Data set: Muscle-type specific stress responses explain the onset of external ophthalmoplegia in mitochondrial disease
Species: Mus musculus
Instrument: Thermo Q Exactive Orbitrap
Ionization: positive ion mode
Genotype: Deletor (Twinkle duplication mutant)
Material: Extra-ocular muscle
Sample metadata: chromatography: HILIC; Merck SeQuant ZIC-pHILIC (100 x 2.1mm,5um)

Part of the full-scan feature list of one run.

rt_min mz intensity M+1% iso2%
3.10 104.071 6.1e6 - -
3.10 128.107 5.5e6 7 -
3.10 83.060 4.5e6 - -
3.10 69.070 3.4e6 - -
3.10 100.076 3.3e6 - -
3.12 181.026 2.5e7 5 1
3.14 198.053 1.7e7 6 2
3.26 212.095 9.1e6 - -
3.29 123.055 5.4e6 - -
3.33 220.118 4.5e6 9 -
3.47 83.060 3.6e6 - -
3.51 218.211 2.7e7 12 1
3.55 124.059 5.0e6 - -
3.57 222.052 8.6e6 8 -
3.57 74.096 6.2e6 - -
3.69 123.055 1.3e8 - -
3.74 123.055 1.3e8 - -
3.76 69.045 3.8e6 - -
3.80 83.060 3.3e6 - -
3.84 123.055 1.3e8 - -
3.88 69.045 1.5e7 - -
3.96 123.055 1.2e8 - -
3.96 69.045 2.2e7 - -
4.02 69.045 2.5e7 4 -
4.06 69.045 2.8e7 3 -
4.08 272.185 9.9e6 14 -
4.10 69.045 2.7e7 - -
4.13 246.206 4.2e7 14 -
4.17 202.188 8.5e6 - -
4.17 310.178 3.0e6 - -
4.19 123.055 2.2e8 7 -
4.19 266.151 3.7e7 12 -
4.19 467.324 3.0e7 24 5
4.19 102.091 5.5e6 - -
4.19 170.118 4.0e6 - -
4.19 176.038 3.9e6 - -
4.19 85.065 3.4e6 - -
4.19 190.107 3.1e6 - -
4.19 188.128 3.0e6 - -
4.19 270.154 2.8e6 - -
4.19 298.097 2.6e6 - -
4.19 189.124 2.5e6 - -
4.21 202.180 2.0e9 12 -
4.21 69.045 4.3e7 10 -
4.21 203.178 6.2e6 - -
4.21 62.060 3.2e6 - -
4.23 83.060 3.5e6 7 -
4.25 148.097 5.1e6 8 -
4.25 130.086 4.4e6 8 -
4.29 69.045 3.6e8 3 -
4.29 60.045 5.6e6 - -
4.29 209.102 5.0e6 - -
4.29 70.042 2.9e6 - -
4.31 69.045 3.3e8 4 -
4.35 153.066 2.8e6 8 -
4.37 74.096 4.7e6 - -
4.37 250.093 4.2e6 15 -
4.39 69.045 1.2e8 - -
4.39 134.081 7.5e6 - -
4.41 104.071 3.1e6 - -
4.43 118.086 1.6e7 6 1
4.43 246.170 1.2e7 13 1
4.43 174.113 2.5e6 8 -
4.48 134.081 1.6e7 6 -
4.60 74.096 4.7e6 - -
4.60 104.071 3.2e6 - -
4.62 69.045 2.7e7 - -
4.66 104.071 3.0e6 - -
4.74 69.045 1.1e7 - -
4.76 220.118 1.2e8 10 1
4.76 202.108 6.3e6 10 -
4.76 242.100 4.1e6 9 -
4.76 184.097 3.4e6 11 -
4.78 69.045 1.2e7 - -
4.78 251.160 1.1e7 - -
4.82 150.113 2.7e6 - -
4.97 232.154 3.3e7 12 1
4.97 304.300 3.2e7 22 2
4.97 118.086 1.2e7 - -
4.97 150.113 4.0e6 6 -
4.97 104.071 3.3e6 - -
5.05 144.138 2.6e6 - -
5.07 138.128 7.9e6 11 -
5.07 136.062 3.4e6 - -
5.11 212.095 1.3e7 - -
5.11 104.071 2.8e6 - -
5.22 144.138 5.3e6 - -
5.22 74.096 4.6e6 - -
5.26 182.102 4.3e6 9 -
5.26 165.076 4.0e6 - -
5.32 144.138 6.4e6 10 -
5.36 136.062 2.9e7 - -
5.38 268.104 3.3e8 10 1
5.38 269.101 4.0e6 - -
5.38 479.192 3.1e6 23 5
5.42 74.096 4.3e6 - -
5.48 258.170 1.0e7 14 -
5.48 144.138 3.9e6 - -
5.50 74.096 4.0e6 - -
5.50 317.099 3.1e6 13 -
5.59 136.062 4.5e7 5 -
5.67 114.066 6.8e6 - -
5.67 137.065 2.9e6 - -
5.69 136.062 5.2e7 0 -
5.71 104.071 2.7e6 - -
5.75 114.066 3.1e7 - -
5.83 230.248 3.3e6 16 -
5.83 59.061 2.5e6 - -
5.88 74.096 6.5e6 4 -
5.90 118.086 1.7e7 - -
5.90 83.060 3.7e6 - -
5.96 227.125 1.8e7 - -
5.96 115.069 8.7e6 2 -
5.98 114.066 1.8e8 4 -
5.98 218.139 3.8e7 11 1
5.98 136.062 8.8e6 - -
5.98 74.096 6.2e6 - -
6.04 120.081 3.6e6 - -
6.06 158.118 9.7e6 - -
6.06 59.061 3.2e6 - -
6.08 74.096 5.0e6 - -
6.12 59.061 2.8e6 - -
6.14 229.155 7.0e7 12 1
6.20 120.081 2.6e7 10 1
6.22 166.086 1.8e8 9 -
6.22 104.071 2.7e6 - -
6.29 171.113 3.4e6 8 -
6.31 446.219 3.5e6 - -
6.35 137.081 3.1e7 5 -
6.35 119.070 5.7e6 6 -
6.35 154.107 4.6e6 - -
6.35 101.060 2.5e6 6 -
6.39 104.071 4.5e6 - -
6.49 119.070 5.1e6 - -
6.49 83.060 2.7e6 - -
6.60 302.125 2.5e6 11 -
6.62 104.071 4.0e6 - -
6.68 137.046 2.5e8 5 -
6.74 137.046 2.9e8 6 -
6.74 61.040 1.2e7 2 -
6.74 273.084 8.6e6 12 -
6.74 138.043 4.3e6 8 -
6.76 74.096 4.9e6 - -
6.78 130.050 5.2e6 - -
6.78 175.002 3.0e6 7 -
6.80 144.102 7.9e6 - -
6.80 202.216 3.1e6 15 -
6.84 59.061 4.9e6 3 -
6.86 61.040 6.2e7 2 -
6.88 144.102 1.2e7 - -
6.90 59.061 4.4e6 - -
6.92 61.040 8.9e7 1 -
6.94 61.040 1.0e8 - -
6.94 76.076 5.3e6 - -
6.94 74.096 4.2e6 - -
6.95 61.040 1.1e8 - -
6.95 102.066 3.1e6 - -
6.97 61.040 1.2e8 0 -
6.97 138.049 4.5e6 - -
7.01 102.066 3.6e6 - -
7.03 61.040 1.3e8 0 -
7.03 76.076 8.4e6 - -
7.07 61.040 1.4e8 1 -
7.07 144.102 2.0e7 8 -
7.09 61.040 1.3e8 1 -
7.13 61.040 1.4e8 1 -
7.15 121.072 1.2e7 - -
7.17 59.061 6.0e6 - -
7.21 76.076 1.4e7 3 -
7.27 262.165 6.5e6 13 1
7.31 61.040 1.1e8 - -
7.32 59.061 6.4e6 - -
7.34 86.096 9.0e6 - -
7.38 132.102 6.9e7 7 -
7.40 59.061 7.6e6 - -
7.40 268.140 4.0e6 11 -
7.42 86.096 1.1e7 5 -
7.46 132.102 7.8e7 7 1
7.52 86.096 1.0e7 - -
7.60 74.096 5.0e6 - -
7.62 59.061 1.0e7 - -
7.62 205.120 2.6e6 - -
7.67 119.090 2.5e6 - -
7.69 204.136 5.1e6 - -
7.71 204.110 4.2e6 - -
7.73 127.073 1.5e7 - -
7.75 204.123 1.5e9 10 1
7.75 61.040 1.1e7 - -
7.75 58.065 4.3e6 - -
7.75 205.121 4.2e6 - -
7.77 85.028 5.9e6 - -
7.81 204.114 1.1e7 7 -
7.81 59.061 1.1e7 - -
7.81 204.131 1.1e7 - -
7.83 59.073 2.5e6 - -
7.85 119.090 1.7e7 - -
7.85 138.049 3.7e6 - -
7.87 59.061 1.1e7 - -
7.87 204.115 6.6e6 - -
7.91 118.082 3.7e6 - -
